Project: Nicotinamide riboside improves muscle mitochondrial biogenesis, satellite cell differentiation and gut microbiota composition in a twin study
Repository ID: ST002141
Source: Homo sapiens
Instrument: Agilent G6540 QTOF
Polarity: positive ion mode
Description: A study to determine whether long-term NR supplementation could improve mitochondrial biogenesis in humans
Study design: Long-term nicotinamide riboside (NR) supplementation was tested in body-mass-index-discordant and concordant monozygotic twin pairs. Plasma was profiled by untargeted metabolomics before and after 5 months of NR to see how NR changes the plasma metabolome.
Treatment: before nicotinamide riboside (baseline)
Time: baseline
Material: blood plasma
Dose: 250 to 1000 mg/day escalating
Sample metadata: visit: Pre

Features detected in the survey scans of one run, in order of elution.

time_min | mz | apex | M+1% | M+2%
6.43 | 302.021 | 9.3e2 | - | -
6.43 | 1382.037 | 7.7e2 | - | -
6.43 | 1035.025 | 6.9e2 | - | -
6.43 | 247.091 | 6.5e2 | - | -
6.43 | 1076.988 | 6.2e2 | - | -
6.43 | 1404.017 | 5.4e2 | - | -
6.43 | 1381.029 | 4.8e2 | - | -
6.43 | 235.092 | 4.6e2 | - | -
6.43 | 1237.495 | 4.0e2 | - | -
6.43 | 331.054 | 3.9e2 | - | -
6.44 | 345.021 | 2.5e3 | - | -
6.44 | 1059.014 | 1.4e3 | - | -
6.44 | 150.077 | 1.2e3 | - | -
6.44 | 384.347 | 1.0e3 | - | -
6.44 | 1405.018 | 9.3e2 | - | -
6.44 | 1091.948 | 9.2e2 | 74 | -
6.44 | 132.076 | 6.8e2 | - | -
6.44 | 1058.011 | 6.2e2 | - | -
6.44 | 225.129 | 5.3e2 | - | -
6.44 | 1434.966 | 5.2e2 | 127 | -
6.44 | 124.038 | 5.1e2 | - | -
6.44 | 1075.975 | 5.0e2 | - | -
6.44 | 875.519 | 4.8e2 | 113 | -
6.44 | 628.497 | 3.8e2 | - | -
6.45 | 1436.956 | 1.8e3 | 102 | 99
6.45 | 1036.031 | 1.6e3 | - | -
6.45 | 1406.020 | 1.4e3 | 84 | 48
6.45 | 787.951 | 8.5e2 | 49 | -
6.45 | 114.055 | 8.1e2 | - | -
6.45 | 180.087 | 7.0e2 | - | -
6.45 | 237.234 | 6.9e2 | - | -
6.45 | 786.955 | 5.0e2 | - | -
6.45 | 340.350 | 4.8e2 | - | -
6.45 | 789.998 | 4.6e2 | - | -
6.45 | 1234.009 | 4.0e2 | - | -
6.45 | 1232.512 | 3.9e2 | 73 | -
6.45 | 1074.991 | 3.8e2 | - | -
6.45 | 712.000 | 3.8e2 | - | -
6.46 | 690.026 | 1.4e3 | - | -
6.46 | 244.190 | 6.7e2 | - | -
6.46 | 1090.954 | 4.9e2 | - | -
6.46 | 143.116 | 4.4e2 | - | -
6.46 | 729.975 | 4.4e2 | - | -
6.46 | 1440.967 | 4.3e2 | - | -
6.46 | 712.008 | 4.0e2 | - | -
6.48 | 483.408 | 9.0e2 | - | -
6.48 | 712.998 | 7.7e2 | - | -
6.48 | 311.123 | 7.3e2 | - | -
6.48 | 162.076 | 5.8e2 | - | -
6.48 | 809.930 | 5.6e2 | - | -
6.48 | 1093.960 | 5.1e2 | 62 | -
6.48 | 1063.020 | 4.3e2 | - | -
6.48 | 161.068 | 3.9e2 | - | -
6.49 | 487.948 | 1.4e3 | - | -
6.49 | 537.535 | 8.8e2 | 34 | -
6.49 | 232.015 | 8.3e2 | - | -
6.49 | 229.199 | 6.4e2 | - | -
6.49 | 584.476 | 5.1e2 | - | -
6.49 | 152.118 | 4.8e2 | - | -
6.49 | 571.462 | 4.6e2 | - | -
6.49 | 1428.000 | 4.3e2 | 86 | -
6.49 | 273.040 | 4.3e2 | - | -
6.49 | 322.285 | 4.2e2 | - | -
6.49 | 384.975 | 4.0e2 | - | -
6.49 | 234.012 | 3.8e2 | - | -
6.50 | 367.992 | 1.9e3 | - | -
6.50 | 367.002 | 5.5e2 | - | -
6.50 | 730.980 | 5.3e2 | - | -
6.50 | 171.149 | 4.2e2 | - | -
6.50 | 734.979 | 3.8e2 | - | -
6.51 | 381.987 | 5.8e2 | - | -
6.51 | 1080.986 | 5.3e2 | - | -
6.51 | 1102.967 | 4.3e2 | 88 | -
6.51 | 138.054 | 3.8e2 | - | -
6.52 | 735.982 | 8.1e2 | - | -
6.52 | 370.003 | 7.9e2 | - | -
6.52 | 1081.992 | 7.5e2 | - | -
6.52 | 516.102 | 4.9e2 | - | -
6.52 | 243.289 | 4.5e2 | - | -
6.52 | 146.080 | 4.3e2 | - | -
6.52 | 453.399 | 4.2e2 | - | -
6.53 | 736.991 | 9.2e2 | 37 | -
6.53 | 380.337 | 9.0e2 | - | -
6.53 | 141.102 | 5.3e2 | - | -
6.53 | 131.162 | 4.3e2 | - | -
6.53 | 679.510 | 4.3e2 | - | -
6.53 | 351.331 | 4.0e2 | - | -
6.53 | 1083.995 | 4.0e2 | - | -
6.54 | 220.066 | 6.6e2 | - | -
6.54 | 195.184 | 6.1e2 | - | -
6.54 | 493.063 | 5.8e2 | - | -
6.54 | 203.064 | 5.0e2 | - | -
6.54 | 157.134 | 4.5e2 | - | -
6.54 | 615.486 | 4.3e2 | - | -
6.55 | 544.093 | 2.4e3 | 25 | -
6.55 | 113.071 | 2.4e3 | - | -
6.55 | 521.105 | 1.8e3 | - | -
6.55 | 868.119 | 1.3e3 | - | -
6.55 | 867.114 | 1.1e3 | - | -
6.55 | 543.087 | 1.1e3 | - | -
6.55 | 70.065 | 1.1e3 | - | -
6.55 | 890.102 | 1.0e3 | - | -
6.55 | 889.096 | 9.8e2 | - | -
6.55 | 168.123 | 6.9e2 | - | -
6.55 | 115.087 | 6.4e2 | - | -
6.55 | 303.026 | 3.8e2 | - | -
6.56 | 264.119 | 1.7e3 | - | -
6.56 | 199.128 | 7.8e2 | - | -
6.56 | 428.337 | 6.4e2 | - | -
6.56 | 116.071 | 6.4e2 | - | -
6.56 | 377.323 | 6.2e2 | - | -
6.56 | 336.322 | 5.7e2 | - | -
6.56 | 469.392 | 4.3e2 | - | -
6.56 | 385.350 | 4.2e2 | - | -
6.56 | 428.384 | 4.0e2 | - | -
6.57 | 219.098 | 1.9e3 | - | -
6.57 | 325.201 | 6.0e2 | - | -
6.57 | 409.371 | 4.2e2 | - | -
6.57 | 312.326 | 4.2e2 | - | -
6.58 | 164.091 | 1.4e3 | - | -
6.58 | 145.076 | 5.3e2 | - | -
6.59 | 487.947 | 7.8e2 | - | -
6.59 | 210.160 | 6.1e2 | - | -
6.60 | 389.975 | 9.5e2 | - | -
6.60 | 227.174 | 9.1e2 | - | -
6.60 | 208.134 | 5.6e2 | - | -
6.60 | 513.418 | 4.7e2 | - | -
6.61 | 223.989 | 6.6e2 | - | -
6.61 | 497.422 | 4.2e2 | - | -
6.61 | 713.012 | 3.9e2 | - | -
6.63 | 225.130 | 6.3e2 | - | -
6.63 | 229.198 | 5.4e2 | - | -
6.63 | 675.674 | 4.1e2 | - | -
6.63 | 382.991 | 4.1e2 | - | -
6.63 | 197.127 | 3.9e2 | - | -
6.64 | 111.056 | 6.5e2 | - | -
6.64 | 150.112 | 6.1e2 | - | -
6.64 | 112.039 | 5.2e2 | - | -
6.64 | 469.394 | 4.0e2 | - | -
6.64 | 289.291 | 3.9e2 | - | -
6.65 | 390.981 | 1.1e3 | - | -
6.65 | 170.129 | 5.4e2 | - | -
6.65 | 272.232 | 5.2e2 | - | -
6.65 | 114.091 | 4.3e2 | - | -
6.66 | 488.947 | 4.1e2 | - | -
6.66 | 341.901 | 4.0e2 | - | -
6.67 | 212.142 | 6.7e2 | - | -
6.67 | 565.566 | 6.3e2 | - | -
6.68 | 123.085 | 1.2e3 | - | -
6.68 | 708.506 | 6.0e2 | - | -
6.68 | 182.961 | 3.8e2 | - | -
6.69 | 130.159 | 2.0e3 | - | -
6.69 | 311.312 | 6.6e2 | - | -
6.69 | 746.963 | 4.1e2 | - | -
6.70 | 195.185 | 4.6e2 | - | -
6.72 | 419.999 | 7.5e2 | - | -
6.72 | 336.322 | 7.4e2 | - | -
6.72 | 239.150 | 5.3e2 | - | -
6.72 | 421.998 | 4.1e2 | - | -
6.73 | 189.087 | 8.5e2 | - | -
6.73 | 103.050 | 4.8e2 | - | -
6.73 | 571.465 | 4.1e2 | - | -
6.74 | 496.421 | 1.1e3 | - | -
6.74 | 394.165 | 9.7e2 | - | -
6.74 | 563.090 | 9.5e2 | - | -
6.74 | 312.326 | 5.9e2 | - | -
6.74 | 226.183 | 5.0e2 | - | -
6.74 | 260.197 | 4.9e2 | - | -
6.75 | 600.470 | 5.8e2 | - | -
6.75 | 208.135 | 4.5e2 | - | -
6.76 | 165.112 | 4.9e2 | - | -
6.77 | 157.061 | 1.3e3 | - | -
6.77 | 181.134 | 4.6e2 | - | -
6.77 | 185.128 | 4.2e2 | - | -
6.78 | 384.404 | 6.1e2 | - | -
6.78 | 557.446 | 3.9e2 | - | -
6.79 | 162.112 | 7.5e2 | - | -
6.80 | 185.056 | 1.3e3 | - | -
6.80 | 145.076 | 4.6e2 | - | -
6.81 | 251.184 | 5.1e2 | - | -
6.82 | 189.134 | 5.2e2 | - | -
6.83 | 104.070 | 1.5e3 | - | -
6.84 | 408.368 | 1.0e3 | - | -
6.84 | 223.990 | 6.4e2 | - | -
6.84 | 214.178 | 4.1e2 | - | -
6.85 | 219.096 | 4.6e2 | - | -
6.85 | 437.350 | 4.1e2 | - | -
6.85 | 279.161 | 3.9e2 | - | -
6.86 | 341.898 | 4.5e2 | - | -
6.86 | 162.126 | 4.4e2 | - | -
6.87 | 284.294 | 1.4e3 | - | -
6.88 | 182.985 | 7.2e2 | - | -
6.88 | 199.136 | 7.0e2 | - | -
6.88 | 205.082 | 7.0e2 | - | -
6.88 | 308.091 | 4.5e2 | - | -
6.88 | 340.354 | 4.4e2 | - | -
6.88 | 679.514 | 3.8e2 | - | -
6.89 | 210.159 | 6.0e2 | - | -
6.89 | 316.319 | 5.8e2 | - | -
6.89 | 251.183 | 4.9e2 | - | -
